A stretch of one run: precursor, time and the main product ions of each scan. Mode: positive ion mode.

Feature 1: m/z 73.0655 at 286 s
mass INTENSITY
73.0655 51
57.0538 3
56.0504 100
55.0550 4
53.0031 11

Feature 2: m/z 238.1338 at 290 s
mass INTENSITY
238.1334 88
198.1853 25
197.1727 17
196.1694 100
179.1070 3
161.0955 3
121.1014 2
107.0855 3
95.0858 3
89.0602 10
81.0704 3

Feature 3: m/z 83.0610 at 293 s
mass INTENSITY
83.0610 100
56.0504 40
55.0551 21
54.9330 2
53.0029 2

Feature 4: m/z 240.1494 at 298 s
mass INTENSITY
240.1492 100
197.1287 1
186.0680 1
168.0574 11
57.0706 1

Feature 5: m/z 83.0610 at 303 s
mass INTENSITY
83.0610 100
56.0504 33
55.0551 30
53.0396 3

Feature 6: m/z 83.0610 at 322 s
mass INTENSITY
83.0610 100
67.0550 2
56.0503 24
55.0551 21
53.0031 2

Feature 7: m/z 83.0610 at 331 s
mass INTENSITY
83.0610 100
60.0222 2
56.0504 31
55.0551 26

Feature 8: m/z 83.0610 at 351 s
mass INTENSITY
83.0610 100
61.9030 2
56.0504 29
55.0551 18

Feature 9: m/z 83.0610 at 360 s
mass INTENSITY
83.0610 100
67.8955 2
56.0504 34
55.0550 21
52.0345 2

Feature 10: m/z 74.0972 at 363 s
mass INTENSITY
74.0971 100
57.0708 1
57.0537 3
56.0504 55

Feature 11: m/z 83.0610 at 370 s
mass INTENSITY
83.0609 100
69.9267 2
57.0374 2
56.0504 29
55.0551 24

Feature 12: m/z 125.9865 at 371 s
mass INTENSITY
120.9810 5
109.1014 3
109.0652 2
107.0857 2
102.9706 13
86.0970 20
84.9603 65
84.0814 6
83.0862 2
83.0497 6
81.0704 10
79.0547 5
69.0706 5
69.0343 2
67.0550 6
59.0692 2
58.0660 100
57.0343 2
56.9656 5
55.0551 9

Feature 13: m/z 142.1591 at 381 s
mass INTENSITY
142.1590 100
58.0660 10
55.0551 1

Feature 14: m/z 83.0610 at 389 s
mass INTENSITY
83.0610 100
73.4685 2
66.6333 2
60.8495 2
56.6580 2
56.0504 35
55.0551 21

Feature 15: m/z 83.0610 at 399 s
mass INTENSITY
83.0610 100
56.0504 23
55.0552 19
52.9118 1

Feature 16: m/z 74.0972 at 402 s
mass INTENSITY
74.0971 100
57.0537 3
56.0504 59

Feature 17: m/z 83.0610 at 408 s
mass INTENSITY
83.0610 100
56.0505 26
55.0551 18
53.0031 2

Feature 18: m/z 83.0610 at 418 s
mass INTENSITY
83.0610 100
63.3718 2
56.0504 32
55.0551 19
51.8507 2

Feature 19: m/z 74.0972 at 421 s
mass INTENSITY
74.0971 100
57.0707 2
57.0538 3
56.0504 60

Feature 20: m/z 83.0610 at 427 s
mass INTENSITY
83.0610 100
72.8810 2
67.8844 2
56.0503 27
55.0551 18

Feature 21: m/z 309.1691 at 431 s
mass INTENSITY
293.1899 6
265.1330 3
241.1217 4
223.1117 14
109.0651 2
107.0859 3
87.1001 3
86.0970 100
59.0500 2
58.0660 9

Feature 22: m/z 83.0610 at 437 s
mass INTENSITY
83.0610 100
76.0455 2
56.0504 31
55.0550 22

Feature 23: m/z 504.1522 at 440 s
mass INTENSITY
182.0657 6
181.0623 96
154.0347 4
153.0311 100
124.9999 87
100.1125 10
89.0601 4
59.0612 5

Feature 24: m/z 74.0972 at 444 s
mass INTENSITY
74.0971 100
57.0706 2
57.0537 4
56.0504 69

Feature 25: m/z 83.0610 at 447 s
mass INTENSITY
83.0609 100
68.9899 2
56.0504 37
55.0551 25

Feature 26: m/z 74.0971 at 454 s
mass INTENSITY
74.0971 100
57.0707 2
57.0537 3
56.0504 64

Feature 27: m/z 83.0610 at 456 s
mass INTENSITY
83.0610 100
60.0489 2
56.0504 33
55.0551 18

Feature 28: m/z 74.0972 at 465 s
mass INTENSITY
74.0971 100
57.0708 2
57.0538 4
56.0504 60

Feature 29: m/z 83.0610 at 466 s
mass INTENSITY
83.0609 100
69.0902 2
56.0504 20
55.0550 18

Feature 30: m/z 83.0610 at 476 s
mass INTENSITY
83.0610 100
56.0504 28
55.0551 18
53.9442 2
53.0031 4

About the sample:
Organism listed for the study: Water
Preparation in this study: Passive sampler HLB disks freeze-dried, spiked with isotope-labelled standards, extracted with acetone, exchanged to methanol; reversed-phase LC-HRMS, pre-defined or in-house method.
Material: river water passive sampler extract
Method: in-house method, reversed-phase LC-HRMS
